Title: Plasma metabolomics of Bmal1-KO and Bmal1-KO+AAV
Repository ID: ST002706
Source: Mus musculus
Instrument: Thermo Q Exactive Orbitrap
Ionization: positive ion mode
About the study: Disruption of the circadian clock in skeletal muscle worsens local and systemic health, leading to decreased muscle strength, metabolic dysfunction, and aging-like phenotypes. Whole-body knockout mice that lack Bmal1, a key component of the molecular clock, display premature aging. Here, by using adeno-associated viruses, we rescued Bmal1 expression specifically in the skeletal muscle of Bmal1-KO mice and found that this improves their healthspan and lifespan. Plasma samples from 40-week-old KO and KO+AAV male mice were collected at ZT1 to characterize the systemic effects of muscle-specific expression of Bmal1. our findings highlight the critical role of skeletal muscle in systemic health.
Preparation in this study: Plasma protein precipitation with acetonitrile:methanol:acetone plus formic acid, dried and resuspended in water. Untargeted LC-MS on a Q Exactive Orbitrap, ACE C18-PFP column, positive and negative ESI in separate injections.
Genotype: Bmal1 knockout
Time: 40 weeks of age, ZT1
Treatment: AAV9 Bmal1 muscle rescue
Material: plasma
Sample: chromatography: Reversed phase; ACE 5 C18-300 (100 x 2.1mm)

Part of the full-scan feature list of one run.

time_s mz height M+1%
5 208.943 2.0e5 -
5 226.954 1.5e5 -
5 236.938 1.1e5 -
5 126.972 1.0e5 -
6 176.971 8.0e5 3
6 82.538 6.7e5 -
7 83.536 1.1e5 -
8 135.101 1.4e5 -
8 119.090 9.9e4 -
8 253.179 1.2e5 -
9 215.164 1.2e5 -
10 120.024 4.8e5 -
10 186.956 4.9e5 -
10 129.091 4.5e5 -
10 158.002 4.4e5 6
10 114.091 3.5e5 -
10 155.106 2.5e5 -
10 125.096 2.5e5 10
10 153.054 1.8e5 10
10 151.111 1.8e5 -
10 125.060 1.5e5 -
10 183.101 1.5e5 11
10 139.039 1.5e5 9
10 85.065 1.4e5 -
10 148.039 1.3e5 -
10 146.961 1.1e5 -
10 122.019 1.1e5 -
10 136.021 1.1e5 -
10 171.100 1.0e5 -
10 207.174 1.0e5 18
10 141.127 1.0e5 -
10 87.044 5.7e5 5
10 99.044 2.6e5 -
10 169.122 1.6e5 -
10 123.117 1.5e5 -
11 130.008 3.8e5 -
11 139.075 1.0e5 -
12 148.018 1.7e5 -
12 116.053 4.5e5 -
12 163.965 1.9e5 -
13 105.034 1.0e5 -
13 103.039 2.1e5 -
13 117.055 1.8e5 -
13 129.127 1.5e5 -
13 167.106 1.3e5 -
13 115.039 1.0e5 -
13 165.090 1.3e5 -
14 123.044 8.2e5 9
14 161.969 5.2e5 -
14 183.080 1.2e5 16
14 217.106 2.8e5 -
14 153.091 2.6e5 -
14 111.117 1.7e5 -
14 137.060 1.2e5 -
14 131.106 1.0e5 -
14 145.122 2.7e5 -
14 159.065 1.0e5 -
14 83.086 1.0e5 -
15 162.967 3.0e5 -
15 144.956 2.5e5 -
15 156.042 6.7e5 -
15 89.060 2.4e5 -
15 117.091 2.4e5 -
15 103.076 2.1e5 -
16 85.029 1.6e5 -
16 159.138 1.3e5 11
16 119.034 9.9e4 -
19 163.111 2.6e5 -
19 107.951 1.1e5 -
19 106.992 1.0e5 -
20 97.008 1.1e5 -
29 135.945 2.2e5 -
29 125.002 1.1e5 -
33 139.982 2.6e5 -
37 219.174 4.4e5 -
37 101.528 1.4e5 -
37 187.081 1.2e5 -
37 221.930 1.1e5 -
37 177.024 1.1e5 -
37 170.040 1.0e5 -
37 174.024 8.8e5 16
37 107.049 5.0e5 -
37 371.100 2.5e5 -
37 161.012 1.3e5 -
37 147.030 3.6e5 -
37 88.525 2.7e5 -
37 88.521 1.5e5 -
37 166.986 1.2e5 -
38 123.014 8.8e5 14
38 120.981 8.0e5 -
38 79.520 8.0e5 -
38 87.994 7.9e5 -
38 102.034 5.6e5 -
38 71.030 3.0e5 -
38 97.029 2.7e5 -
38 94.045 2.4e5 -
38 82.023 1.9e5 -
38 73.065 1.8e5 -
38 72.009 1.7e5 -
38 80.016 1.6e5 -
38 118.035 1.5e5 -
38 97.992 1.5e5 -
38 79.517 1.5e5 -
38 93.016 1.4e5 -
38 154.035 1.2e5 -
38 171.991 6.0e5 -
38 91.055 3.0e5 -
38 142.035 2.5e5 -
38 84.081 5.8e5 -
38 73.532 4.1e5 -
38 169.045 2.9e5 17
38 97.534 2.5e5 -
38 83.015 1.4e5 -
38 124.024 1.3e5 -
38 100.025 9.9e5 -
38 129.979 4.7e5 -
38 136.008 4.3e5 -
38 257.976 2.9e5 -
38 70.515 2.7e5 -
38 91.025 2.6e5 -
38 124.500 2.1e5 -
38 146.996 1.3e5 -
38 182.962 1.2e5 -
38 85.963 1.2e5 -
38 103.521 1.1e5 -
38 87.526 1.1e5 -
38 106.539 1.0e5 -
38 88.991 9.4e5 -
38 241.999 8.8e5 28
38 100.033 3.8e5 -
38 133.998 3.2e5 -
38 147.025 2.8e5 -
38 261.004 2.5e5 -
38 217.951 2.3e5 -
38 102.022 2.0e5 -
38 202.970 1.3e5 -
38 174.991 1.2e5 -
38 163.003 1.0e5 -
38 372.100 1.0e5 -
39 148.027 4.5e5 20
39 134.995 3.6e5 -
39 91.543 1.9e5 -
39 70.980 1.8e5 -
39 159.013 1.4e5 -
39 127.003 1.4e5 -
39 167.012 9.0e5 6
39 92.523 6.0e5 -
39 200.972 5.4e5 -
39 198.939 4.9e5 -
39 219.984 4.4e5 -
39 144.992 3.2e5 -
39 218.947 2.4e5 -
39 91.524 1.7e5 -
39 147.989 1.5e5 -
39 201.973 1.4e5 -
39 81.015 5.0e5 -
39 223.988 3.3e5 -
39 243.996 2.7e5 23
39 88.953 2.2e5 -
39 145.034 2.1e5 -
39 162.007 1.9e5 -
39 86.026 1.8e5 -
39 89.545 1.4e5 -
39 176.022 1.2e5 -
39 106.963 1.2e5 -
39 84.038 1.1e5 -
39 239.966 4.3e5 21
39 101.025 1.2e5 -
39 234.960 6.3e5 14
39 220.980 4.1e5 19
39 129.052 3.0e5 -
39 90.020 1.7e5 -
40 147.112 7.3e5 7
40 214.917 6.8e5 -
40 232.927 5.3e5 -
40 133.097 2.8e5 -
40 116.071 2.3e5 -
40 130.086 2.3e5 -
40 330.930 1.2e5 -
40 157.083 3.3e5 -
40 346.907 1.3e5 -
40 328.896 1.3e5 -
40 284.937 3.3e5 -
40 269.960 1.1e5 -
40 420.900 1.0e5 -
40 334.913 4.6e5 16
40 266.926 4.0e5 15
40 402.900 3.3e5 20
40 282.904 3.0e5 -
40 154.980 2.9e5 -
40 268.960 2.8e5 -
40 350.890 2.5e5 -
40 318.936 2.4e5 36
40 470.888 2.3e5 -
40 418.878 1.9e5 -
40 136.969 1.5e5 -
40 538.876 1.4e5 -
40 386.923 1.4e5 -
40 486.865 1.4e5 -
40 454.911 1.0e5 -
40 170.957 3.8e5 -
40 606.862 1.4e5 26
40 674.850 1.2e5 -
40 82.027 1.1e5 -
40 742.837 1.1e5 -
40 554.851 1.0e5 -
41 408.918 9.8e5 20
41 340.931 9.3e5 18
41 304.894 9.0e5 5
41 492.882 6.0e5 12
41 476.905 5.1e5 19
41 628.855 4.5e5 15
41 544.892 4.0e5 23
41 612.880 3.5e5 20
41 372.881 3.4e5 -
41 680.867 3.1e5 17
41 748.855 2.1e5 -
41 236.907 1.6e5 -
41 440.868 5.4e5 9
41 560.868 4.5e5 15
41 696.843 3.9e5 16
41 764.830 3.2e5 15
41 508.856 3.1e5 13
41 644.829 1.7e5 -
41 816.842 1.5e5 -
41 848.791 1.4e5 -
41 900.804 1.4e5 31
41 884.829 1.2e5 -
41 239.161 2.4e5 -
41 832.818 2.1e5 -
41 712.817 1.6e5 -
41 780.804 1.4e5 -
41 576.843 1.9e5 -
41 456.842 1.6e5 -
41 141.088 4.4e5 -
41 239.088 2.0e5 -
41 320.868 1.9e5 -
41 165.088 1.5e5 -
41 151.073 1.5e5 -
41 393.081 1.4e5 -
41 237.146 1.1e5 -
42 838.836 9.1e5 13
42 906.824 4.0e5 18
42 676.855 1.7e5 -
42 642.863 1.5e5 -
42 862.798 1.4e5 -
42 836.793 1.2e5 42
42 684.842 2.5e5 19
42 726.822 2.4e5 -
42 710.850 1.7e5 -
42 794.810 1.7e5 38
42 820.824 1.7e5 -
42 700.815 1.4e5 42
42 768.805 1.3e5 -
42 930.782 9.9e4 -
42 666.822 9.9e5 17
42 802.796 8.1e5 16
42 870.784 6.5e5 18
42 922.798 5.5e5 18
42 342.860 4.4e5 -
42 938.772 3.0e5 -
42 990.787 2.6e5 -
42 658.835 2.2e5 30
42 974.813 2.1e5 -
42 752.836 2.0e5 -
42 744.843 1.5e5 -
42 954.743 1.4e5 -
42 185.041 1.2e5 -
42 155.068 1.0e5 -
42 608.867 1.0e5 -
42 478.835 9.0e5 6
42 410.847 7.6e5 -
42 750.785 4.0e5 22
42 328.884 3.0e5 -
42 828.806 2.9e5 21
42 818.771 2.9e5 30
42 886.757 2.0e5 -
42 179.104 1.2e5 -
42 344.858 1.1e5 -
42 708.807 7.1e5 17
42 640.819 6.8e5 -
42 692.831 6.4e5 14
42 624.845 6.3e5 13
42 776.794 5.6e5 20
42 760.819 4.7e5 18
42 614.811 4.4e5 19
42 724.781 4.4e5 -
42 844.780 3.8e5 -
42 682.798 3.8e5 27
42 792.767 3.0e5 -
42 912.768 1.9e5 -
42 896.792 1.6e5 36
42 164.929 1.4e5 -
42 413.265 1.3e5 -
43 438.855 8.6e5 -
43 572.832 7.3e5 -
43 556.858 7.3e5 -
43 422.881 6.2e5 -
43 520.819 5.7e5 -
43 506.842 4.6e5 -
43 454.829 4.6e5 -
43 588.806 4.1e5 -
43 656.793 3.7e5 -
43 490.868 3.6e5 -
43 698.778 3.6e5 -
43 574.830 3.5e5 -
43 558.856 2.9e5 -
43 672.772 2.6e5 -
43 522.817 2.6e5 -
43 834.749 2.4e5 -
43 740.759 2.1e5 -
43 590.804 2.1e5 -
43 902.737 1.3e5 -
43 494.816 9.0e5 -
43 412.851 8.4e5 -
43 562.803 6.3e5 -
43 386.841 6.1e5 -
43 496.813 5.8e5 -
43 546.824 5.7e5 -
43 302.880 5.0e5 -
43 630.790 5.0e5 -
43 480.838 4.9e5 -
43 564.800 4.7e5 -
43 512.787 3.9e5 -
43 286.906 3.7e5 -
43 578.777 3.4e5 -
43 548.825 3.3e5 -
43 622.758 3.3e5 -
43 632.787 3.2e5 -
43 604.785 3.1e5 -
43 646.764 3.1e5 -
43 620.760 3.1e5 -
43 690.744 3.0e5 -
43 688.750 2.9e5 -
43 606.783 2.9e5 -
43 318.854 2.8e5 -
43 648.762 2.7e5 -
43 706.720 2.6e5 -
43 580.775 2.6e5 -
43 664.739 2.3e5 -
43 662.742 2.0e5 -
43 267.977 1.2e5 -
43 374.815 8.8e5 -
43 442.803 8.1e5 -
43 344.865 7.3e5 -
43 444.800 7.0e5 -
43 484.787 6.4e5 -
43 468.811 5.9e5 -
43 316.857 5.8e5 -
43 252.865 5.0e5 -
43 552.774 4.8e5 -
43 510.790 4.6e5 -
43 470.809 4.5e5 -
43 554.771 4.4e5 -
43 236.891 4.4e5 -
43 536.798 4.0e5 -
43 612.730 3.8e5 -
43 570.745 3.6e5 -
43 528.766 3.4e5 -
43 628.704 3.2e5 -
43 538.796 3.2e5 -
43 526.769 3.1e5 -
43 610.731 2.9e5 -
43 638.733 2.8e5 -
43 596.753 2.6e5 -
43 568.748 2.6e5 -
43 636.735 2.4e5 -
43 488.782 2.3e5 -
43 594.754 2.0e5 -
43 696.691 2.0e5 -
43 556.770 1.6e5 -
43 572.743 1.3e5 -
43 346.861 1.3e5 -
43 400.826 7.4e5 -
43 376.813 7.3e5 -
43 402.823 7.0e5 -
43 276.878 6.7e5 -
43 486.784 6.3e5 -
43 474.758 4.8e5 -
43 544.742 4.7e5 -
43 420.794 4.5e5 -
43 502.758 4.4e5 -
43 458.781 4.2e5 -
43 460.779 4.2e5 -
43 150.932 4.0e5 -
43 500.761 3.9e5 -
43 542.745 3.7e5 -
43 602.700 3.0e5 -
43 558.720 2.6e5 -
43 670.688 2.6e5 -
43 586.723 2.5e5 -
43 562.714 2.5e5 -
43 686.662 2.4e5 -
43 516.737 2.3e5 -
43 546.740 2.2e5 -
43 404.820 2.1e5 -
43 660.658 2.0e5 -
43 626.706 2.0e5 -
43 504.756 2.0e5 -
43 702.637 1.8e5 -
